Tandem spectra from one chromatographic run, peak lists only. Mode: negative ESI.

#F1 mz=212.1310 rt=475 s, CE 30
92.049 (29), 134.027 (6), 136.043 (20), 141.001 (32), 146.096 (44), 148.112 (100), 156.011 (22)

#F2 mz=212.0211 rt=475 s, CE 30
92.049 (30), 134.027 (5), 136.043 (21), 141.000 (28), 146.097 (42), 148.112 (100), 156.011 (16)

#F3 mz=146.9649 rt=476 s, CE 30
70.974 (91), 94.510 (95), 104.317 (100)

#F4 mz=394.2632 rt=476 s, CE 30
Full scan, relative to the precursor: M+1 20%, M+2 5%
92.859 (10), 123.082 (9), 213.256 (100), 222.901 (9), 352.032 (9)

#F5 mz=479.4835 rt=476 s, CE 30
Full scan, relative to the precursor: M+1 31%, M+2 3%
119.867 (1), 217.001 (1), 479.484 (100)

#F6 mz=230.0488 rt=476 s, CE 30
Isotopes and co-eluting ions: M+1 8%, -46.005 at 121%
83.357 (56), 101.097 (72), 220.756 (100)

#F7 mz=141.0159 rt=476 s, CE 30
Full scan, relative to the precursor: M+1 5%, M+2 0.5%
85.908 (81), 101.200 (92), 118.675 (87), 141.020 (100)

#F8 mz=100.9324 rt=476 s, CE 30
96.055 (1), 100.932 (100)

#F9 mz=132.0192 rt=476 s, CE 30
77.013 (100), 84.936 (39), 91.029 (48)

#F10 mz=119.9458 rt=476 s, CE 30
108.577 (97), 119.947 (100)

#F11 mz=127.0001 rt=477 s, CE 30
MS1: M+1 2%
85.017 (92), 94.982 (87), 99.930 (100)

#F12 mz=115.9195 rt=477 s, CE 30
89.013 (13), 99.925 (28), 115.920 (100)

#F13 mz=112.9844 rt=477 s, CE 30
73.786 (100), 97.870 (95)

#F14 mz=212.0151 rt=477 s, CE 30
92.049 (25), 136.043 (20), 141.000 (25), 146.096 (47), 148.112 (100), 156.012 (19)

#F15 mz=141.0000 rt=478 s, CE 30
81.278 (81), 117.603 (100), 120.104 (86)

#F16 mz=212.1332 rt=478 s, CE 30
92.049 (25), 134.027 (6), 136.043 (19), 141.000 (30), 146.097 (50), 148.112 (100), 156.012 (19)

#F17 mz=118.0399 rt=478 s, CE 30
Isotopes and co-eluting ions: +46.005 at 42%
91.029 (32), 100.925 (57), 118.040 (100)

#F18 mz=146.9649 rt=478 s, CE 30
71.197 (91), 73.878 (82), 90.023 (96), 141.338 (100)

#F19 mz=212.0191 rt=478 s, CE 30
92.049 (31), 134.027 (6), 136.043 (22), 141.000 (31), 146.096 (48), 148.112 (100), 156.012 (20)

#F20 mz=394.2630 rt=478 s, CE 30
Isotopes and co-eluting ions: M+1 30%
101.980 (71), 127.917 (100), 204.912 (73), 278.954 (73), 366.124 (91), 371.354 (85), 374.403 (85)

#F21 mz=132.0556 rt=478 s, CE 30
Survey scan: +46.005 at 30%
77.013 (49), 81.035 (22), 91.029 (34), 132.056 (100)

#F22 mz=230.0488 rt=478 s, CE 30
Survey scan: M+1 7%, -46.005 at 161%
87.395 (55), 107.321 (54), 119.729 (42), 146.013 (44), 174.903 (51), 213.400 (49), 217.593 (65), 217.615 (100)

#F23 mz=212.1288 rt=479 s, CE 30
92.049 (29), 134.027 (6), 136.043 (20), 141.000 (32), 146.097 (48), 148.112 (100), 156.011 (20)

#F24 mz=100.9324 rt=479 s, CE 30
76.089 (1), 100.932 (100)

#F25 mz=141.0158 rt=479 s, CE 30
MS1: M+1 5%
74.094 (69), 77.031 (77), 84.977 (94), 91.077 (87), 99.053 (77), 99.062 (85), 100.080 (100), 101.964 (94), 114.902 (92), 118.867 (87)

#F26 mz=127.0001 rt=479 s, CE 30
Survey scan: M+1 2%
94.682 (100), 105.388 (91), 119.033 (82)

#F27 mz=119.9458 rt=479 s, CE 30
81.352 (100)

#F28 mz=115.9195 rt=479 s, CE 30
89.013 (27), 99.925 (25), 112.110 (5), 115.920 (100)

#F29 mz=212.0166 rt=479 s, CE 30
92.049 (27), 136.043 (19), 141.000 (31), 146.097 (47), 148.112 (100), 156.011 (18)

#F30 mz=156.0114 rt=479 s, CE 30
92.049 (41), 129.045 (1), 156.011 (100)

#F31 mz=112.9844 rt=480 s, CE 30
88.291 (100), 104.772 (89)

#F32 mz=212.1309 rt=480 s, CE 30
92.049 (29), 134.027 (6), 136.043 (21), 141.001 (29), 146.096 (45), 148.112 (100), 156.012 (19)

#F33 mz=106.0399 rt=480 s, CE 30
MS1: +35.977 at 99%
70.088 (3), 100.684 (3), 106.040 (100)

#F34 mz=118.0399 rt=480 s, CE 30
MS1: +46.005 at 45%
91.029 (20), 100.925 (49), 118.040 (100)

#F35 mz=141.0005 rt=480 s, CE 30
94.320 (95), 123.688 (100)

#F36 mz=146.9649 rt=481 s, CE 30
70.886 (83), 77.924 (100), 84.972 (80), 108.123 (92), 109.993 (82), 111.139 (89), 116.033 (93), 121.159 (86), 137.080 (84), 140.853 (89)

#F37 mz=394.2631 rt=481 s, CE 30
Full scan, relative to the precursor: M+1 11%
72.395 (27), 77.762 (31), 135.911 (33), 217.605 (100), 249.350 (33), 251.576 (35), 331.837 (40)

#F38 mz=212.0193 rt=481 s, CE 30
92.049 (31), 134.027 (6), 136.043 (21), 141.000 (30), 146.097 (45), 148.112 (100), 156.012 (22), 212.016 (6)

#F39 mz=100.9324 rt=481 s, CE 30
99.925 (59), 100.932 (100)

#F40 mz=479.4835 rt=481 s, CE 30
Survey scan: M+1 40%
119.868 (1), 217.608 (1), 479.484 (100)

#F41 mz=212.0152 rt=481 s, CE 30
92.049 (27), 136.043 (20), 141.000 (30), 146.097 (43), 148.112 (100), 156.011 (18)

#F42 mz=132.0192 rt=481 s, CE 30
77.013 (78), 91.029 (100)

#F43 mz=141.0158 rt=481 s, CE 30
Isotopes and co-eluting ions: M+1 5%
85.980 (25), 86.757 (23), 91.783 (21), 141.020 (100)

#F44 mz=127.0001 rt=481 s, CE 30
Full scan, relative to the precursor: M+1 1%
75.188 (100)

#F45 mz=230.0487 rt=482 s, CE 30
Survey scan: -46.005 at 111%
94.064 (71), 108.172 (60), 127.208 (65), 153.768 (68), 177.429 (66), 184.043 (71), 197.607 (69), 219.208 (100)

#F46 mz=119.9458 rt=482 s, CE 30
80.000 (100)

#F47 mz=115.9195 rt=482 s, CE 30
89.013 (20), 95.945 (5), 99.925 (23), 115.920 (100)

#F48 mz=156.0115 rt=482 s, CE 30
88.003 (1), 92.049 (35), 129.044 (1), 156.011 (100)

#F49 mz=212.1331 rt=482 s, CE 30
92.049 (31), 134.027 (7), 136.043 (23), 141.000 (30), 146.097 (43), 148.112 (100), 156.012 (21)

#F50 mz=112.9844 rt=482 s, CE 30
71.091 (100), 108.852 (98)

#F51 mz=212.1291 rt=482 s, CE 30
92.049 (32), 134.027 (6), 136.043 (22), 141.000 (32), 146.097 (51), 148.112 (100), 156.012 (23)

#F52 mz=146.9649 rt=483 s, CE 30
76.092 (87), 84.865 (97), 86.971 (89), 112.079 (89), 113.060 (85), 115.071 (72), 115.919 (88), 125.995 (97), 133.141 (91), 144.094 (100)

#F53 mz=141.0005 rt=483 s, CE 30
87.689 (100), 125.913 (100)

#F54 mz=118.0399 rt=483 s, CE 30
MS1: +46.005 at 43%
72.081 (10), 79.066 (11), 91.029 (17), 100.925 (49), 110.089 (10), 118.040 (100)

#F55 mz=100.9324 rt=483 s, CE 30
99.925 (56), 100.932 (100), 100.966 (1)

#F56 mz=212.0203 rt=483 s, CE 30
92.049 (25), 136.043 (23), 141.001 (27), 146.096 (46), 148.112 (100), 156.012 (19)

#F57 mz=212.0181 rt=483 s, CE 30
92.049 (30), 134.027 (5), 136.043 (24), 141.000 (32), 146.096 (50), 148.112 (100), 156.011 (20)

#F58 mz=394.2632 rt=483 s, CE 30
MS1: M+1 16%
107.048 (86), 116.876 (81), 193.058 (79), 220.752 (100), 233.980 (79), 249.065 (82), 309.948 (82), 320.145 (89), 337.004 (87), 349.723 (94)

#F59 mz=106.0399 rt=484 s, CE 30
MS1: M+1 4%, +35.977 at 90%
73.035 (3), 73.850 (3), 106.040 (100)

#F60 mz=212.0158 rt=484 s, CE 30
92.049 (25), 134.027 (6), 136.043 (19), 141.000 (26), 146.096 (38), 148.112 (100), 156.012 (16)

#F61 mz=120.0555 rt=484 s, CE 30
73.416 (7), 96.848 (6), 105.316 (6), 115.533 (8), 120.055 (100)

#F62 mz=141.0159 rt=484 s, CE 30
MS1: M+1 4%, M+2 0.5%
71.757 (87), 88.266 (100), 111.136 (87), 118.466 (81)

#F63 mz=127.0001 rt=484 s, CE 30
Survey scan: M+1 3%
78.300 (96), 80.683 (92), 82.205 (87), 97.923 (89), 102.332 (84), 109.695 (100), 115.543 (79), 125.372 (83)

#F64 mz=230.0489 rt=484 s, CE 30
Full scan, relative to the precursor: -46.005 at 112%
79.978 (47), 184.042 (65), 219.204 (100), 219.824 (42)

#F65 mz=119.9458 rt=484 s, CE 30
104.036 (88), 111.841 (100)

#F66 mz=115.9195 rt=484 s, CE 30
89.013 (28), 99.925 (25), 115.920 (100)

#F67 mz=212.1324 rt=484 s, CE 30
92.049 (28), 136.043 (23), 141.000 (34), 146.097 (46), 148.112 (100), 156.012 (20)

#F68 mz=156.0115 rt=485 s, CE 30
78.972 (2), 88.003 (1), 92.049 (38), 101.013 (1), 129.045 (4), 156.012 (100)

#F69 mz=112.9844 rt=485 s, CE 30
92.674 (100), 106.512 (99)

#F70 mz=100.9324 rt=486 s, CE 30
99.925 (61), 100.912 (1), 100.932 (100)

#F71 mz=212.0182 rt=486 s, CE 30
92.049 (26), 134.027 (5), 136.043 (22), 141.000 (28), 146.097 (41), 148.112 (100), 156.012 (20)

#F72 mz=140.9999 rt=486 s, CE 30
71.953 (94), 71.980 (89), 72.900 (74), 75.975 (71), 86.072 (81), 87.953 (100), 94.115 (80), 112.970 (77), 117.988 (74), 129.045 (73)

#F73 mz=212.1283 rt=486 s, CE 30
92.049 (27), 134.027 (6), 136.043 (20), 141.001 (29), 146.097 (44), 148.112 (100), 156.011 (19)

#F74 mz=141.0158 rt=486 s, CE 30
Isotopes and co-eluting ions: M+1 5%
73.355 (40), 98.955 (41), 141.019 (100)

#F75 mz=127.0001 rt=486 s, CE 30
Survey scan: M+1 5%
82.945 (87), 113.491 (100)

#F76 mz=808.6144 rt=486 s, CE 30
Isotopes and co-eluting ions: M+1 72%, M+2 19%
100.932 (32), 115.920 (100), 158.975 (47)

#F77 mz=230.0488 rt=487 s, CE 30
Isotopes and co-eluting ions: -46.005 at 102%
105.216 (70), 149.740 (83), 155.399 (71), 184.041 (96), 220.745 (100)

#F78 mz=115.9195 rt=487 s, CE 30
89.013 (11), 99.925 (26), 103.064 (4), 115.919 (100)

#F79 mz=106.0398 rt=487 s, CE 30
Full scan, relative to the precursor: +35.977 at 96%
70.307 (4), 77.652 (4), 85.479 (3), 106.040 (100)

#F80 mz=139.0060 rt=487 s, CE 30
96.959 (100), 139.006 (30)

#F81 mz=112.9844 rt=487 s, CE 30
91.929 (93), 102.908 (100)

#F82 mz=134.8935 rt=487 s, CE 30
99.925 (2), 134.894 (100)

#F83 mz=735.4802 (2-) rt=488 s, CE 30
152.995 (10), 279.233 (100), 280.237 (5), 303.234 (23), 415.226 (17), 675.646 (7)

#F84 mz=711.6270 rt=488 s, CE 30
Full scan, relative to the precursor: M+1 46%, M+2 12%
152.995 (18), 253.217 (36), 254.220 (15), 279.233 (100), 280.237 (47), 281.239 (13), 393.394 (5), 394.395 (7), 650.640 (6), 651.640 (38)

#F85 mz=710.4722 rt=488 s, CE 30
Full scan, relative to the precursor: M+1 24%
152.995 (14), 253.217 (37), 279.233 (100), 280.236 (6), 392.391 (6), 393.394 (14), 394.397 (8), 415.227 (12), 649.633 (5), 650.638 (58)

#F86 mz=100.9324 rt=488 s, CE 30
99.925 (67), 100.912 (1), 100.932 (100)

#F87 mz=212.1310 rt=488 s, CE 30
92.049 (30), 136.043 (20), 141.000 (25), 146.097 (44), 148.112 (100), 156.011 (20)

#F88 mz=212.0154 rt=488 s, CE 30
92.049 (28), 134.027 (6), 136.043 (23), 141.001 (30), 146.097 (44), 148.112 (100), 156.012 (18)

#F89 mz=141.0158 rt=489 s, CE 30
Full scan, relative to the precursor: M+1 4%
105.028 (82), 126.111 (100)

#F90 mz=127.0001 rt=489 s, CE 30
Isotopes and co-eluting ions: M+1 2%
76.826 (100), 93.697 (99), 101.752 (96)

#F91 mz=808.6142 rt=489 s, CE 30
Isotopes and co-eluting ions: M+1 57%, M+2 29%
99.925 (4), 100.932 (30), 115.920 (100), 116.928 (3), 158.975 (53)

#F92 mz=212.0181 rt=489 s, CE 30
92.049 (28), 134.027 (5), 136.043 (20), 141.001 (31), 146.096 (46), 148.112 (100), 156.012 (20)

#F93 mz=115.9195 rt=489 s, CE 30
89.013 (30), 99.924 (25), 115.919 (100)

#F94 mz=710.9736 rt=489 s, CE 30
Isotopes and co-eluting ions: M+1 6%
78.958 (5), 152.995 (16), 253.217 (33), 254.222 (7), 279.233 (100), 280.237 (21), 393.393 (8), 394.396 (6), 415.226 (8), 650.638 (30)

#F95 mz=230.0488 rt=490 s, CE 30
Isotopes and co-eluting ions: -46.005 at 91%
155.193 (35), 178.782 (37), 184.043 (44), 218.779 (100)

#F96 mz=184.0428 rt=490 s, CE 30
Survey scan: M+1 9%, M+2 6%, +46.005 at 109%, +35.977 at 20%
76.969 (5), 94.979 (3), 157.051 (1), 166.032 (14), 182.027 (4), 184.043 (100)

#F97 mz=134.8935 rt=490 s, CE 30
99.924 (2), 134.894 (100)

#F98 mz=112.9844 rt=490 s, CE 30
75.962 (94), 98.924 (100)

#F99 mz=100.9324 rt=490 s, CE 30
99.925 (69), 100.932 (100)

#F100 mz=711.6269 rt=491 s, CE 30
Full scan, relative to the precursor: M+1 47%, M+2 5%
78.958 (4), 152.995 (18), 253.217 (33), 254.220 (16), 279.233 (100), 280.236 (46), 281.241 (10), 415.228 (6), 416.233 (4), 651.640 (12)

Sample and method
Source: Homo sapiens
Mass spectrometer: Thermo Q Exactive HF hybrid Orbitrap
Study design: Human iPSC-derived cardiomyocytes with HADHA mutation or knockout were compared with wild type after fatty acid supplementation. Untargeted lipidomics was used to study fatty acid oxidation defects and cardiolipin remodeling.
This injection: material: iPSC-derived cardiomyocytes; genotype: wild type; time: 12 days; mass range: lowmz; treatment: fatty acid supplementation; method: reversed phase C18, negative mode
Data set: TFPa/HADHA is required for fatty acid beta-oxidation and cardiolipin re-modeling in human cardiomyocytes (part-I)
